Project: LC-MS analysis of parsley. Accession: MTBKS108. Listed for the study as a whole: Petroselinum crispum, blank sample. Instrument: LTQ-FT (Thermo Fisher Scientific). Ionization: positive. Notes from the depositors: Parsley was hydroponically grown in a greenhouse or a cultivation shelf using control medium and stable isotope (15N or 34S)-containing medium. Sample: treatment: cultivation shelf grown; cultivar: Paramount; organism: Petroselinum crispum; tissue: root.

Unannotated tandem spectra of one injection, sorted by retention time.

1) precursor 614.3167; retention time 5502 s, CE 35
203.7994 (138) | 237.2273 (122) | 256.0676 (126) | 256.1092 (133) | 294.2758 (180) | 407.3300 (169) | 481.0768 (120) | 482.1044 (305) | 516.9844 (278) | 517.7224 (999) | 518.0978 (227) | 519.2142 (846) | 552.9623 (122) | 554.0277 (125) | 554.3647 (119) | 559.0007 (125) | 559.7501 (212) | 560.1031 (119) | 560.3271 (658) | 562.9570 (528) | 586.8926 (121) | 610.5721 (433)

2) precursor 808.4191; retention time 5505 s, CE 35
424.0138 (211) | 483.7218 (486) | 517.7216 (866) | 517.9580 (192) | 518.0895 (410) | 519.5897 (230) | 520.2068 (248) | 560.3262 (667) | 561.1957 (390) | 562.9546 (999) | 574.7072 (202) | 610.5710 (485) | 614.3238 (290) | 614.7447 (411) | 615.8002 (422) | 672.5394 (198) | 675.7576 (555) | 677.0313 (558) | 712.7393 (194) | 716.3747 (304) | 750.2039 (769) | 789.7949 (393)

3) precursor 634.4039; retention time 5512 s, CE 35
256.2521 (64) | 313.2731 (79) | 407.3518 (88) | 423.2630 (62) | 450.2234 (65) | 480.4934 (66) | 482.1043 (95) | 493.3901 (999) | 516.9797 (115) | 517.7208 (180) | 518.4626 (117) | 519.2157 (214) | 560.3307 (137) | 560.7598 (78) | 561.6373 (79) | 562.0756 (180) | 562.9578 (211) | 591.3658 (63) | 613.6996 (75) | 614.3131 (315) | 614.7419 (140) | 616.3960 (96)

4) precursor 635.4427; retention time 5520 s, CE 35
394.9001 (79) | 425.2448 (755) | 436.2215 (61) | 479.8553 (111) | 480.4938 (108) | 493.3899 (999) | 494.3960 (221) | 516.9755 (233) | 517.3391 (71) | 517.7203 (290) | 518.0945 (108) | 518.4630 (121) | 519.2133 (281) | 519.5848 (124) | 520.3402 (113) | 561.1891 (67) | 562.9604 (117) | 563.8461 (142) | 563.9886 (70) | 610.5729 (154) | 614.3116 (137) | 627.0884 (64)

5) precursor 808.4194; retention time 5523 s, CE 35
336.9786 (169) | 480.4989 (168) | 481.9058 (188) | 482.1035 (201) | 483.7259 (305) | 496.3587 (265) | 516.9794 (307) | 518.0941 (335) | 518.4675 (304) | 519.2170 (249) | 519.5870 (357) | 559.4521 (248) | 561.6304 (204) | 562.0776 (410) | 563.8351 (338) | 610.5702 (404) | 614.3058 (999) | 614.7410 (301) | 615.7987 (252) | 671.8375 (150) | 677.0145 (274) | 750.2125 (614)

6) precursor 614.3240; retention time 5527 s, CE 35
264.1793 (157) | 326.9948 (157) | 329.9700 (220) | 389.9089 (167) | 389.9272 (169) | 421.8003 (150) | 480.4969 (364) | 485.0539 (166) | 502.4761 (185) | 514.7203 (151) | 516.2402 (302) | 516.9766 (326) | 517.6035 (273) | 519.2156 (999) | 520.0863 (282) | 526.9355 (186) | 527.1670 (259) | 560.3243 (608) | 562.9581 (388) | 563.1786 (153) | 563.8397 (687) | 610.5767 (392)

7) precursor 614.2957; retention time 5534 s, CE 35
172.1929 (161) | 175.8580 (158) | 199.9153 (231) | 258.9259 (188) | 382.2587 (161) | 382.2959 (154) | 394.0230 (171) | 450.5023 (254) | 451.0186 (149) | 460.7912 (190) | 480.2740 (195) | 483.7266 (361) | 517.5954 (395) | 518.1451 (153) | 518.4680 (535) | 520.1002 (218) | 520.2188 (373) | 520.7112 (279) | 540.5050 (150) | 560.3278 (631) | 562.9551 (999) | 612.3126 (209)

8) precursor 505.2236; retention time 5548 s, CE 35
324.3431 (42) | 352.1975 (47) | 383.1490 (286) | 397.0888 (69) | 399.1442 (98) | 445.2726 (999) | 446.2741 (233) | 448.1179 (44) | 448.2634 (67) | 479.8517 (92) | 479.9749 (44) | 484.2240 (42) | 487.3021 (143)

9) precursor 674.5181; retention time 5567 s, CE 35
344.2207 (103) | 439.9925 (69) | 450.5085 (77) | 483.7226 (100) | 516.9763 (212) | 517.7209 (341) | 518.4683 (161) | 519.5898 (141) | 520.0919 (113) | 552.9730 (83) | 555.4586 (102) | 560.3264 (212) | 562.5270 (89) | 563.8351 (113) | 573.4724 (999) | 574.4740 (230) | 610.5718 (152) | 614.3270 (307) | 614.4964 (344) | 615.4830 (302) | 615.8011 (118) | 616.4828 (110)

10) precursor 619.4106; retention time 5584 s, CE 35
404.3097 (44) | 409.2494 (537) | 410.2523 (999) | 411.2563 (71) | 423.3272 (95) | 424.3294 (287) | 425.3243 (57) | 466.2797 (71) | 483.7225 (65) | 494.3779 (45) | 516.9805 (70) | 517.7213 (185) | 518.4640 (57) | 560.3264 (62) | 561.6373 (67) | 562.9571 (160) | 576.4343 (62) | 614.3043 (226)

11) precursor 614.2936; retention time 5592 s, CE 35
411.0900 (156) | 411.2506 (198) | 481.1363 (443) | 481.8498 (171) | 517.7214 (443) | 518.2285 (180) | 518.4642 (426) | 518.8364 (179) | 519.2145 (999) | 520.2084 (249) | 520.4846 (161) | 520.7158 (355) | 526.4041 (194) | 533.0485 (177) | 533.4291 (156) | 561.2062 (221) | 561.6292 (253) | 562.5095 (296) | 562.6631 (246) | 562.9593 (852) | 563.8348 (537) | 574.4949 (173)

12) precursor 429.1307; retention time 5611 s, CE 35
237.0525 (999) | 341.0180 (187)

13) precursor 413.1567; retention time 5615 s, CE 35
221.0787 (999)

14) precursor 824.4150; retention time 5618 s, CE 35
452.0070 (50) | 491.2157 (52) | 516.9719 (60) | 517.7229 (119) | 518.0980 (74) | 560.3246 (57) | 561.6319 (41) | 562.0750 (114) | 563.8361 (68) | 566.2537 (999) | 610.5728 (60) | 614.3600 (199) | 615.7949 (69) | 750.2085 (120) | 751.7815 (43) | 806.4133 (186)

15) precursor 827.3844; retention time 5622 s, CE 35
271.0599 (999) | 479.8580 (75) | 483.7146 (65) | 511.3456 (42) | 516.9747 (115) | 517.7203 (228) | 518.0884 (62) | 518.4613 (68) | 518.6992 (42) | 540.0869 (42) | 559.4486 (71) | 562.9547 (129) | 568.2519 (118) | 612.6433 (50) | 614.1870 (47) | 614.3445 (288) | 614.7419 (178) | 694.3203 (52) | 694.7931 (42) | 695.3452 (914) | 748.6370 (48) | 750.2009 (70)

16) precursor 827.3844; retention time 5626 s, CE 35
271.0600 (821) | 516.9767 (41) | 519.2129 (67) | 561.1987 (50) | 562.9539 (58) | 614.3354 (89) | 677.0237 (60) | 677.3298 (55) | 695.3445 (999) | 748.6436 (54) | 750.2075 (68)

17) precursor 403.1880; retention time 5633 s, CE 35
109.0098 (183) | 132.1179 (250) | 133.1507 (196) | 142.8768 (220) | 143.1683 (180) | 143.1743 (187) | 144.9369 (210) | 151.0732 (180) | 153.0033 (636) | 161.0940 (182) | 279.8669 (235) | 283.2633 (999) | 283.2922 (174) | 313.3458 (175) | 329.1580 (516) | 362.3480 (224) | 377.3834 (177) | 385.2963 (554) | 394.7643 (217) | 395.0602 (250) | 395.0788 (205) | 398.8802 (245)

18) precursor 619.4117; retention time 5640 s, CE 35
409.2467 (527) | 449.9353 (310) | 480.4946 (382) | 480.8192 (340) | 481.1412 (412) | 483.0713 (371) | 515.8704 (401) | 516.7169 (311) | 516.9781 (592) | 517.3423 (343) | 517.6061 (300) | 517.7205 (952) | 518.4647 (501) | 518.8419 (735) | 558.5914 (364) | 560.3243 (895) | 561.2113 (508) | 561.6339 (339) | 562.9550 (850) | 614.2991 (999) | 614.7434 (756) | 615.0963 (278)

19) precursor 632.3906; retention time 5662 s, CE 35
167.9476 (156) | 174.1552 (130) | 292.2385 (167) | 293.2270 (163) | 311.3086 (138) | 322.3936 (218) | 483.7249 (365) | 485.4710 (166) | 485.6927 (158) | 491.3733 (664) | 517.7220 (999) | 543.4179 (131) | 559.8928 (197) | 560.3242 (599) | 560.4893 (126) | 560.7597 (404) | 560.9084 (135) | 562.6560 (151) | 562.9553 (857) | 563.8352 (413) | 614.3154 (765) | 614.7422 (614)

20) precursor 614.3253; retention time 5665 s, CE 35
255.7879 (152) | 308.2439 (90) | 329.1653 (95) | 334.0425 (103) | 334.1430 (727) | 352.1526 (999) | 357.0659 (286) | 372.6916 (112) | 450.5027 (196) | 480.4984 (207) | 480.9194 (92) | 483.0728 (196) | 517.5880 (102) | 517.7212 (604) | 518.3714 (102) | 518.4649 (312) | 518.8416 (243) | 540.2673 (139) | 552.2798 (91) | 559.8884 (105) | 561.1996 (382) | 606.3608 (95)

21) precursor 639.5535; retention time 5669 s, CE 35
177.9347 (96) | 177.9545 (92) | 294.0711 (106) | 371.2808 (196) | 387.2727 (211) | 389.2909 (999) | 407.3026 (353) | 516.9760 (521) | 517.3585 (99) | 517.7213 (540) | 518.0963 (105) | 518.4630 (146) | 562.9587 (148) | 563.8359 (171) | 563.9835 (127) | 564.7126 (106) | 565.1556 (93) | 613.9463 (109) | 614.2178 (97) | 614.3217 (150) | 614.7461 (363) | 621.5521 (226)

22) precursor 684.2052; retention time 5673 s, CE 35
408.9068 (288) | 490.8986 (147) | 492.0156 (183) | 516.9793 (677) | 517.7205 (976) | 518.8459 (435) | 519.5885 (355) | 527.6650 (156) | 552.7108 (163) | 560.7572 (269) | 561.4781 (218) | 562.0776 (759) | 562.9543 (938) | 575.8758 (160) | 597.3307 (764) | 610.5718 (340) | 614.3123 (999) | 614.7421 (414) | 615.7840 (299) | 676.8617 (148) | 677.0212 (313) | 682.4486 (165)

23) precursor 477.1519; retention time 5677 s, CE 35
163.0755 (901) | 173.0597 (115) | 191.0707 (253) | 271.0973 (85) | 283.1080 (194) | 287.0917 (999) | 299.0919 (875) | 315.0867 (497) | 363.0859 (131) | 391.0812 (120) | 392.0886 (262) | 393.0973 (491) | 419.9716 (41) | 449.1607 (676) | 449.3800 (53) | 472.9131 (49)

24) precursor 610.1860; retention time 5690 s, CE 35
185.8251 (54) | 258.0296 (71) | 266.9996 (101) | 308.2204 (54) | 335.4120 (47) | 355.0705 (999) | 369.6812 (44) | 422.7854 (53) | 481.9049 (53) | 483.7236 (117) | 497.7755 (85) | 516.7757 (47) | 516.9799 (188) | 517.5894 (62) | 517.7213 (260) | 518.9706 (79) | 519.2161 (238) | 562.9535 (148) | 563.5449 (60) | 563.6338 (51) | 563.8417 (115) | 591.2742 (56)

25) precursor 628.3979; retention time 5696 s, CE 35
394.9789 (141) | 450.5058 (264) | 480.4945 (306) | 508.3575 (466) | 516.9782 (511) | 517.5041 (136) | 517.7206 (465) | 518.8332 (209) | 519.2155 (757) | 520.3428 (168) | 520.7191 (191) | 520.9673 (210) | 526.3631 (279) | 560.3312 (321) | 562.9542 (318) | 563.8323 (267) | 564.7271 (179) | 568.1385 (129) | 568.3798 (999) | 610.9932 (130) | 612.6472 (571) | 614.7423 (421)

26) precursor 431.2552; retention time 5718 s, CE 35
116.9424 (70) | 140.0548 (74) | 140.0655 (75) | 191.1934 (63) | 210.1220 (69) | 263.2386 (250) | 271.0942 (123) | 297.7272 (67) | 297.8271 (76) | 304.1313 (99) | 311.2937 (166) | 316.7614 (94) | 317.1521 (255) | 341.0188 (387) | 342.0190 (999) | 343.0152 (722) | 343.0699 (62) | 389.9272 (98) | 389.9803 (73) | 394.6918 (63) | 394.7775 (68) | 395.8916 (70)

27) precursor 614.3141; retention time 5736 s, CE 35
334.1426 (730) | 352.1528 (999) | 481.6718 (163) | 491.4202 (153) | 491.5436 (237) | 495.1458 (163) | 516.6925 (234) | 516.9738 (895) | 517.7136 (290) | 518.0960 (444) | 518.4692 (471) | 519.5965 (378) | 520.2209 (165) | 520.3450 (150) | 520.7103 (347) | 559.4509 (265) | 560.3179 (175) | 561.2007 (867) | 563.8469 (229) | 573.8213 (165) | 597.3528 (171) | 612.6514 (548)

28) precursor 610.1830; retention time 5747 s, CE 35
184.2093 (42) | 266.9991 (79) | 327.6540 (59) | 355.0706 (999) | 481.1392 (86) | 482.1073 (81) | 483.0789 (43) | 483.7266 (73) | 517.7214 (94) | 518.0936 (46) | 519.2150 (168) | 560.3240 (79) | 562.9556 (146) | 563.8409 (102)

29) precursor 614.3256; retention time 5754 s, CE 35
221.1989 (260) | 372.3191 (247) | 391.9801 (170) | 450.5086 (393) | 471.3836 (286) | 483.2648 (175) | 483.5157 (163) | 483.7221 (415) | 517.3530 (155) | 517.5981 (219) | 517.7208 (999) | 519.2139 (587) | 527.0756 (230) | 539.4219 (159) | 542.1369 (170) | 542.3050 (290) | 560.3219 (844) | 561.1976 (168) | 561.3138 (193) | 561.6277 (192) | 562.9500 (452) | 563.8420 (437)

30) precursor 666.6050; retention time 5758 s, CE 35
384.3396 (325) | 425.2944 (296) | 481.1359 (509) | 483.7270 (430) | 502.5935 (323) | 516.9786 (428) | 517.0891 (247) | 517.7210 (675) | 518.2116 (311) | 518.8437 (387) | 519.2089 (249) | 519.5912 (494) | 520.7126 (328) | 552.8643 (507) | 560.3428 (248) | 560.7622 (363) | 561.1981 (982) | 562.9526 (534) | 563.8375 (591) | 614.3087 (999) | 614.7416 (901) | 615.7867 (299)

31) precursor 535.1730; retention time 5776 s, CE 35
198.8544 (142) | 219.1230 (128) | 233.0805 (209) | 238.0666 (119) | 245.2107 (105) | 310.1334 (183) | 464.3806 (143) | 479.8459 (279) | 502.5671 (101) | 516.9729 (458) | 517.3433 (100) | 517.5118 (186) | 517.6093 (152) | 517.7183 (999) | 518.0916 (262) | 518.5941 (100) | 519.4346 (216) | 519.9710 (129) | 520.2006 (134) | 520.2676 (107) | 520.3362 (160) | 520.4697 (123)

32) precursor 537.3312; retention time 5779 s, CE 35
181.0469 (126) | 232.9276 (201) | 281.2956 (999) | 299.3069 (433) | 344.6566 (156) | 394.8730 (132) | 446.2610 (143) | 446.4110 (176) | 449.2228 (172) | 449.3926 (152) | 481.7809 (242) | 483.7265 (522) | 516.9742 (480) | 517.7133 (261) | 518.7191 (130) | 518.8384 (449) | 519.2156 (942) | 519.5951 (293) | 519.6771 (117) | 520.0212 (128) | 520.0863 (186) | 520.2231 (233)

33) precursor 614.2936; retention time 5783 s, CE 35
156.8824 (335) | 256.1855 (243) | 256.2318 (258) | 351.6844 (249) | 357.0685 (233) | 480.9379 (230) | 483.7230 (475) | 484.2697 (247) | 502.7870 (210) | 516.9774 (934) | 518.4667 (806) | 519.9605 (292) | 520.2161 (315) | 526.0676 (262) | 560.3238 (700) | 561.2049 (589) | 561.6450 (396) | 562.9561 (999) | 564.7203 (344) | 609.0107 (353) | 610.5692 (614) | 612.6509 (750)

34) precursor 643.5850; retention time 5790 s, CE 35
394.8635 (123) | 444.5464 (139) | 447.4392 (136) | 482.1067 (227) | 516.2376 (268) | 516.9778 (428) | 517.4655 (113) | 517.5964 (146) | 519.9686 (185) | 520.3383 (280) | 526.6381 (121) | 533.0125 (186) | 560.3246 (327) | 561.1970 (537) | 561.6379 (133) | 561.8921 (117) | 562.1382 (125) | 562.1995 (116) | 562.9547 (361) | 563.5568 (159) | 610.5673 (286) | 614.3105 (999)

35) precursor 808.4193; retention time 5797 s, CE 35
320.8760 (227) | 483.7242 (361) | 516.9771 (641) | 517.5976 (278) | 517.7198 (784) | 519.2169 (999) | 558.3570 (673) | 560.3289 (697) | 562.9545 (549) | 566.3677 (232) | 610.5692 (409) | 612.3705 (645) | 612.6515 (438) | 614.3172 (640) | 615.8045 (220) | 630.3704 (263) | 674.4801 (216) | 687.3958 (305) | 750.2089 (328) | 778.6027 (269) | 789.8270 (785) | 789.9983 (228)

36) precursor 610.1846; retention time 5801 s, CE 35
266.9984 (88) | 355.0703 (999) | 355.2404 (53) | 458.3295 (47) | 483.7259 (99) | 492.2686 (52) | 492.5214 (46) | 516.7322 (67) | 516.9763 (228) | 517.5985 (57) | 518.0932 (109) | 518.4674 (45) | 518.7520 (65) | 518.8419 (63) | 519.2137 (283) | 519.8856 (48) | 519.9612 (77) | 520.3459 (88) | 560.3244 (148) | 561.2043 (97) | 561.3521 (48) | 563.8369 (112)

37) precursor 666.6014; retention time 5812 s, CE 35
428.2379 (106) | 481.1346 (385) | 483.7224 (310) | 516.7288 (132) | 516.9745 (422) | 518.0849 (216) | 519.2163 (548) | 519.5928 (228) | 542.2348 (181) | 560.3250 (346) | 562.0010 (150) | 562.9587 (586) | 610.2957 (107) | 610.5695 (370) | 611.6228 (119) | 613.3151 (138) | 614.0432 (152) | 614.1669 (131) | 614.3218 (999) | 614.7439 (471) | 617.9168 (119) | 618.1830 (109)

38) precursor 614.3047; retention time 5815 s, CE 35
318.2458 (198) | 357.0665 (612) | 392.4495 (162) | 441.0551 (159) | 480.4858 (230) | 481.0272 (159) | 483.7237 (461) | 498.5404 (232) | 498.7592 (203) | 515.8699 (190) | 516.2386 (244) | 517.3504 (287) | 518.8457 (301) | 519.2139 (999) | 528.4536 (197) | 528.6153 (183) | 552.9103 (569) | 560.3270 (488) | 561.1959 (677) | 561.6357 (270) | 562.9525 (716) | 568.5589 (174)

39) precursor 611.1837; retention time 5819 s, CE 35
221.0843 (51) | 266.9994 (52) | 355.0702 (999) | 356.0700 (84) | 517.7197 (56) | 519.2155 (52)

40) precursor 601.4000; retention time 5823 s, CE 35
262.2028 (58) | 290.2964 (53) | 415.2550 (684) | 415.4985 (53) | 450.5085 (99) | 483.0730 (101) | 483.3288 (256) | 483.7263 (117) | 516.9774 (230) | 517.7208 (332) | 518.5934 (61) | 518.8431 (86) | 519.3295 (78) | 519.5915 (93) | 548.3604 (89) | 560.1859 (58) | 560.2843 (51) | 560.3272 (85) | 561.8041 (50) | 562.0781 (188) | 566.3667 (110) | 583.3906 (999)

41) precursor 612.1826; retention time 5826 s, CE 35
221.0843 (109) | 266.9998 (150) | 275.7748 (83) | 354.8084 (56) | 355.0706 (999) | 356.0706 (929) | 357.0671 (857) | 368.0872 (65) | 375.3213 (69) | 443.2920 (95) | 479.8513 (116) | 480.9373 (64) | 516.9724 (242) | 517.3293 (57) | 518.4636 (213) | 518.8412 (128) | 560.7648 (52) | 561.0226 (66) | 561.2001 (67) | 561.5654 (62) | 562.0757 (261) | 563.8384 (159)

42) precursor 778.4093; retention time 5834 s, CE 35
481.7762 (473) | 492.1390 (293) | 516.9746 (731) | 517.5975 (416) | 518.8428 (501) | 519.2165 (756) | 519.8092 (257) | 519.9664 (296) | 545.3727 (299) | 560.3222 (792) | 562.0773 (545) | 598.7019 (280) | 612.6525 (723) | 614.3054 (982) | 614.7416 (814) | 649.1526 (270) | 670.7241 (301) | 671.9859 (426) | 677.0271 (999) | 747.0858 (897) | 749.0004 (278) | 750.2137 (425)

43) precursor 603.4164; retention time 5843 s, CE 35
409.2489 (999) | 516.9754 (60) | 519.2158 (72) | 561.1995 (41)

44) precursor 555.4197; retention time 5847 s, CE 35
339.7685 (110) | 363.1061 (102) | 363.2319 (999) | 365.2483 (389) | 399.7497 (120) | 399.7967 (144) | 403.2619 (254) | 405.2776 (350) | 434.2360 (142) | 443.2912 (208) | 457.3103 (247) | 460.3988 (115) | 494.3804 (217) | 516.9768 (526) | 517.7199 (710) | 518.0898 (160) | 518.8378 (218) | 519.2142 (671) | 519.5939 (173) | 519.9690 (142) | 537.9973 (120) | 542.9024 (130)

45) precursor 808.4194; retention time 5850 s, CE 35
429.9554 (233) | 500.3538 (476) | 516.9752 (657) | 518.8411 (405) | 519.9688 (305) | 520.3408 (312) | 549.7105 (240) | 552.7484 (209) | 561.2026 (623) | 562.9549 (679) | 563.8341 (286) | 612.3709 (999) | 613.3744 (273) | 613.6880 (266) | 614.3425 (249) | 614.7418 (720) | 673.2281 (601) | 687.3854 (359) | 746.4225 (238) | 747.8774 (305) | 750.2081 (737) | 790.4087 (401)

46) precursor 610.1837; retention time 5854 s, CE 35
355.0698 (999) | 385.2191 (185) | 416.8617 (209) | 435.4707 (204) | 480.9406 (262) | 481.7813 (263) | 483.7262 (606) | 491.8312 (213) | 516.7089 (205) | 516.9769 (606) | 517.7190 (981) | 519.5848 (379) | 519.6531 (209) | 520.7158 (320) | 520.9683 (280) | 530.4327 (200) | 538.4130 (254) | 539.8951 (200) | 547.6417 (185) | 562.5143 (293) | 562.9580 (994) | 563.8397 (555)

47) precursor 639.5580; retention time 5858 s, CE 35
387.2769 (470) | 389.2323 (138) | 389.2908 (999) | 405.8538 (151) | 407.3024 (424) | 481.1353 (312) | 481.7833 (198) | 516.9738 (197) | 517.7186 (449) | 518.4705 (235) | 518.8416 (256) | 519.2137 (598) | 519.5924 (191) | 520.7181 (212) | 562.0782 (336) | 562.9548 (509) | 563.8400 (239) | 564.7286 (191) | 610.5692 (183) | 611.5248 (296) | 614.2870 (256) | 621.5482 (247)

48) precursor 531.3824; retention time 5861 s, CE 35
325.1535 (80) | 401.1627 (138) | 467.3158 (97) | 471.3643 (247) | 472.6949 (69) | 473.3465 (999) | 482.1046 (125) | 489.5768 (129) | 516.9139 (64) | 516.9756 (360) | 517.3473 (97) | 517.4124 (99) | 517.4738 (72) | 517.7201 (353) | 517.9700 (61) | 518.4496 (92) | 518.9594 (90) | 519.2225 (93) | 519.9379 (72) | 520.2167 (148) | 523.8405 (73) | 523.9273 (57)

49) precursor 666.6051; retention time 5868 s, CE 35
478.1110 (145) | 479.2506 (143) | 480.2758 (167) | 480.4937 (290) | 482.1048 (254) | 483.7269 (240) | 516.7240 (161) | 516.9737 (533) | 517.7203 (889) | 518.8447 (259) | 519.2179 (232) | 519.5831 (341) | 520.0809 (299) | 525.0712 (144) | 527.0792 (250) | 560.1357 (158) | 561.2023 (630) | 562.0779 (546) | 562.9629 (231) | 612.6547 (522) | 614.2115 (221) | 614.2935 (999)

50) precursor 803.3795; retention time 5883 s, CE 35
245.2294 (186) | 279.0056 (220) | 303.2265 (176) | 306.8503 (178) | 422.3088 (190) | 483.0789 (421) | 483.7266 (209) | 517.4758 (190) | 517.7200 (999) | 518.0917 (281) | 552.8055 (196) | 561.0166 (180) | 562.0776 (616) | 563.8339 (506) | 564.7221 (355) | 613.3873 (175) | 613.6952 (354) | 615.8020 (366) | 682.1413 (191) | 750.2129 (865) | 800.3869 (238) | 800.6093 (206)

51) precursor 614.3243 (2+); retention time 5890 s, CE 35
232.1167 (132) | 311.4109 (97) | 355.0706 (288) | 356.0706 (568) | 357.0669 (999) | 358.0670 (700) | 517.7198 (259) | 518.8446 (137) | 519.2166 (174) | 519.7383 (97) | 562.0769 (295) | 562.9587 (297) | 564.7246 (130) | 674.4899 (207) | 747.0946 (344) | 750.2100 (149) | 959.6871 (279) | 962.2490 (345) | 964.8396 (155) | 1027.8705 (96) | 1120.5498 (116) | 1129.4395 (154)

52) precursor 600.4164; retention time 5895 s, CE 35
255.8530 (191) | 307.3059 (153) | 342.4160 (164) | 478.7608 (151) | 478.9094 (213) | 502.4351 (173) | 512.7321 (200) | 516.9754 (876) | 517.7188 (999) | 518.8422 (365) | 519.4720 (200) | 521.4816 (156) | 523.5405 (176) | 548.7255 (161) | 549.0640 (156) | 549.2104 (178) | 552.6356 (205) | 552.8292 (215) | 561.1979 (852) | 562.9567 (858) | 563.8414 (540) | 595.0864 (316)

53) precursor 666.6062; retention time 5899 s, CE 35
432.9261 (115) | 433.0165 (139) | 450.9637 (119) | 479.8506 (279) | 480.2708 (126) | 481.7773 (202) | 483.7244 (267) | 516.8549 (126) | 517.0406 (129) | 535.6409 (120) | 535.9819 (155) | 559.4575 (182) | 561.1999 (352) | 562.0740 (436) | 562.9568 (597) | 563.5283 (119) | 563.8369 (247) | 564.7354 (209) | 605.7774 (108) | 614.3091 (999) | 614.7431 (371) | 615.7979 (243)

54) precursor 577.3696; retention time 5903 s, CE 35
193.2073 (198) | 239.2303 (216) | 267.9855 (229) | 301.3523 (194) | 309.9140 (206) | 367.2280 (270) | 406.8289 (329) | 515.5196 (253) | 515.6783 (180) | 516.2391 (440) | 517.5928 (256) | 518.0965 (446) | 518.4686 (299) | 520.2201 (247) | 520.3423 (338) | 520.8399 (183) | 560.3267 (392) | 560.6606 (171) | 561.9786 (226) | 562.0751 (999) | 562.6508 (247) | 562.9553 (721)

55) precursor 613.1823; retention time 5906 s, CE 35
197.8326 (40) | 355.0707 (621) | 356.0703 (404) | 357.0672 (999) | 489.8984 (49) | 516.9722 (87) | 517.7186 (58) | 518.4691 (89) | 518.8399 (68) | 519.4482 (41) | 520.7206 (82) | 527.0633 (42) | 562.0751 (87) | 562.9577 (211)

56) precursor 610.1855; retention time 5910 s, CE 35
240.2912 (63) | 267.0001 (125) | 355.0701 (999) | 429.7705 (64) | 448.7438 (106) | 449.3782 (90) | 464.5175 (77) | 481.5715 (74) | 483.0735 (111) | 490.1583 (76) | 516.7635 (62) | 516.9750 (184) | 517.7203 (181) | 518.1005 (141) | 518.4631 (132) | 520.2179 (128) | 521.0978 (93) | 540.3475 (75) | 562.0753 (305) | 562.5181 (113) | 562.9536 (114) | 563.8380 (170)

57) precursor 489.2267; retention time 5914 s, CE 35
229.0857 (66) | 247.0972 (61) | 265.1083 (100) | 278.0217 (46) | 293.1023 (459) | 369.1703 (799) | 383.1494 (999) | 394.8854 (71) | 400.9855 (500) | 479.8508 (65) | 483.0741 (54) | 483.7282 (76)

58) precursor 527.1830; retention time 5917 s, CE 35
185.8010 (194) | 186.9071 (251) | 279.2655 (200) | 282.2820 (323) | 286.0275 (261) | 326.7383 (197) | 429.7268 (202) | 429.7855 (230) | 496.5381 (221) | 507.6048 (384) | 509.3133 (293) | 509.4082 (875) | 516.2292 (273) | 516.9745 (724) | 517.3418 (270) | 517.7199 (999) | 517.9244 (232) | 518.0904 (566) | 518.4652 (531) | 518.8436 (536) | 519.3402 (194) | 520.7170 (436)

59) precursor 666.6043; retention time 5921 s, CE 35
201.9639 (241) | 392.3822 (180) | 441.9037 (186) | 474.2049 (178) | 516.9745 (797) | 517.7214 (729) | 517.8405 (251) | 518.0919 (302) | 518.8354 (176) | 519.3097 (176) | 535.8937 (325) | 561.2000 (711) | 562.0771 (731) | 562.8317 (190) | 562.9539 (999) | 563.8358 (453) | 565.6156 (189) | 598.9124 (242) | 614.2999 (915) | 614.7476 (828) | 615.7972 (382) | 621.9539 (179)

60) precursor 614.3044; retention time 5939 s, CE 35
221.2039 (155) | 242.7544 (152) | 356.0715 (571) | 357.0671 (999) | 450.7841 (282) | 451.0825 (158) | 469.1242 (187) | 481.7861 (286) | 482.1056 (304) | 501.0229 (157) | 516.9733 (581) | 517.7190 (818) | 517.8400 (192) | 518.2145 (197) | 518.8394 (386) | 519.2157 (929) | 549.8096 (182) | 560.3270 (576) | 561.2028 (730) | 562.9574 (719) | 610.5706 (587) | 614.3021 (759)
